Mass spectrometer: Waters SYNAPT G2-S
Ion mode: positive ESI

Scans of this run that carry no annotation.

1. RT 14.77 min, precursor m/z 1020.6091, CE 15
strong (>30%): 849.4308 963.1701 853.2230 744.0618 1002.6019 1010.1034 1001.3480 984.9995 701.6998 923.4449 854.8112 200.2528 1013.2158 1010.6246 995.7498 713.3256 928.7968 966.1161

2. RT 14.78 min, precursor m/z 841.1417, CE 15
strong (>30%): 815.4315 829.9686 829.2638 836.7173 834.4377 799.4151 839.4534 731.2356 830.8824 837.1752 807.6531 808.7281 758.5307 838.3752 838.0583 677.4227 819.9758 745.5137

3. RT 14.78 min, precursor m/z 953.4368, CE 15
strong (>30%): 939.2426 755.3857 920.8397 938.0293 950.8647 943.7678 949.6917 885.8153 947.7172 940.0191 725.7379 775.5847 933.9904 950.5886 215.1375 902.1310 940.4877 948.8964

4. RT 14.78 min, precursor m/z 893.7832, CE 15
strong (>30%): 888.3211 771.0943 891.8348 887.2519 717.9372 219.9519 794.8366 129.1024 870.7907 717.4382 352.6746 84.0798 794.3291 890.0029 466.8379 748.0631 855.6658 717.4189

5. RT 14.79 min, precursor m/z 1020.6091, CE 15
strong (>30%): 804.8501 936.8447 1017.7147 998.0280 867.6468 807.2081 991.5516 717.4216 711.1597 953.9435 916.4307 773.9688 809.6382 935.7233 824.4933 871.8132 824.9955 575.1962

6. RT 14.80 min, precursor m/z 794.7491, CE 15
strong (>30%): 770.9888 322.8358 667.9659 756.2864 778.8356 760.9825 70.8911 781.2935 707.9479 777.1860 772.3288 701.8376 579.7448 787.3494 697.2120 716.1129 776.5619 779.1693

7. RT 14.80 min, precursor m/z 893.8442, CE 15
strong (>30%): 862.0517 882.5264 781.8988 849.0897 872.1750 885.6035 706.4108 714.8687 835.1326 858.1863 855.1991 825.9971 835.4116 779.7509 856.8426 824.9962 871.1619 860.5327

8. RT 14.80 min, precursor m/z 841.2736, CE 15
strong (>30%): 742.9713 737.1962 830.5665 773.9725 812.5693 631.4079 744.8945 612.8740 806.6926 821.7222 831.0081 195.8728 678.0580 766.8066 824.8133 755.3853 787.0550 833.8801

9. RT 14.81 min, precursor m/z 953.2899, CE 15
strong (>30%): 953.2885 901.4694 950.6290 129.1034 897.4906 944.5795 937.0693 946.6270 396.2515 746.4945 647.1158 786.9461 907.3333 852.9252 913.5995 337.1196 873.8530 760.2044

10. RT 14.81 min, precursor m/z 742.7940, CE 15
strong (>30%): 723.5552 677.8414 501.2938 628.7354 656.1147 129.1013 520.2662 655.7339 594.0165 618.0436 568.6254 700.1221 690.3644 657.3020 552.2487 445.5199 582.5855 531.2707

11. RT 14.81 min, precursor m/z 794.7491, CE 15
strong (>30%): 110.0724 483.5343 129.1024 718.0328 120.0812 136.1221 520.5497 357.7058 461.2214 467.0190 84.0449 701.6943 185.1681 701.0953 70.0664 565.5151 136.0761 460.3331

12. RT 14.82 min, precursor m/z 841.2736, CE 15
strong (>30%): 766.7176 608.4966 244.7698 506.2877 652.3671 790.2947 839.5900 772.4200 743.8964 717.4207 84.0793 773.9843 375.7164 771.5951 683.1658 466.5270 736.5704 813.0554

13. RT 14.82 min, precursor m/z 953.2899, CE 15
strong (>30%): 175.9323 936.8604 882.2404 803.5590 863.4081 929.8776 939.5361 814.4495 761.1498
medium (5-30%): 930.0138 747.1657 865.7001 835.4410 691.0304 691.8522 616.0312 738.5383 894.9845

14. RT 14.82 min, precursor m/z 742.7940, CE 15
strong (>30%): 716.0959 600.3307 638.9762 110.0715 547.4160 133.0850 536.4031 524.3394 667.2862 660.2476 70.0641 554.1042 440.4109 129.0730 120.0812 216.1345 294.1550 526.2540

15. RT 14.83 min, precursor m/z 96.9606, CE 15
strong (>30%): 82.1035 70.0439 75.9773 76.0123 92.1001 59.9623 52.0256 53.9130

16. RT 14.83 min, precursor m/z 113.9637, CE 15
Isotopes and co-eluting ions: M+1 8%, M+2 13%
strong (>30%): 105.9414 112.3819

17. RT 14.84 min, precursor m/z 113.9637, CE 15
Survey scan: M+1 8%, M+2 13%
strong (>30%): 109.7378 110.7732

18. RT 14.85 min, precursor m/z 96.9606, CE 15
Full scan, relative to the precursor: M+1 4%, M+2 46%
strong (>30%): 54.7727 64.2227 62.9808 58.8340
medium (5-30%): 88.4722 78.1895 78.5097 93.3764 60.5555 54.7447 90.8332 64.4694 56.3454 64.9510 62.3752 90.7104 75.4591 88.2851

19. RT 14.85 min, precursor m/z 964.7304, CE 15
strong (>30%): 871.5834 355.3702 952.6110 776.0750 324.8118 487.1392 948.5005 759.5948 962.9038 872.6656 929.1204 482.2184 911.4681 571.2594 867.1788 913.1337 893.2382
medium (5-30%): 937.0706

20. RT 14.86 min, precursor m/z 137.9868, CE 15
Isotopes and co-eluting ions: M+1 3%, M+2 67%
strong (>30%): 100.9587

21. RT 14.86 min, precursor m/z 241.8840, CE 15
strong (>30%): 165.8677 84.9357 211.0621 202.1098 51.0600 141.8945 156.8949 225.1101 130.0650 173.8636 204.8347 140.8722 156.8658

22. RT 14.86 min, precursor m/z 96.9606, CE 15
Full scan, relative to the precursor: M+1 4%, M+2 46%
strong (>30%): 55.6259 88.8362

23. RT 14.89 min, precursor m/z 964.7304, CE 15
strong (>30%): 651.2937 136.0782 201.0307 670.3686 429.2530 269.1811 405.3441 81.0332 880.4562 120.0825 718.9180 653.9623 287.1044 500.3351 715.9470 84.0816 580.2348 76.9964

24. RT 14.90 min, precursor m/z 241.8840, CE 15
strong (>30%): 218.8677 155.8629 180.9399 140.8944 175.0637 140.0492 156.8688 190.8719 172.8670 175.9497
medium (5-30%): 183.1148 215.8959 181.8969

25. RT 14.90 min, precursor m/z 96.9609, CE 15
strong (>30%): 67.9499
medium (5-30%): 56.9689 54.9668 72.9368 89.9362

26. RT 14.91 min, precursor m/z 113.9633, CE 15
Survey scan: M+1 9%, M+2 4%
strong (>30%): 104.3774 112.1300
medium (5-30%): 105.8213

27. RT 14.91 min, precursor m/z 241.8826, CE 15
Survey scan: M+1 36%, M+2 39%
strong (>30%): 186.0327 155.8580 219.0565 121.0591 124.0953 156.9715 222.9118 155.8644 213.8847
medium (5-30%): 173.8613 187.1234 174.8613 58.0651 138.1367 153.8811 172.8642 141.0630 140.8913

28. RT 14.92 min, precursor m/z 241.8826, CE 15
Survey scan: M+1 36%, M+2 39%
strong (>30%): 94.9170 155.8608 184.8616 141.9205 72.9362 72.9392 151.8675
medium (5-30%): 171.8651 215.7878 142.9077 224.0128 111.8704 141.8706 156.8706

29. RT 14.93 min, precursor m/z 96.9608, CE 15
strong (>30%): 70.8361 63.6802 75.2605
medium (5-30%): 63.8130 73.3826 83.4445 83.4322

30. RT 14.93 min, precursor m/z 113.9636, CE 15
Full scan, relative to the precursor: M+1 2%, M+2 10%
strong (>30%): 92.6575 74.4907 94.9532 110.7670 92.8583
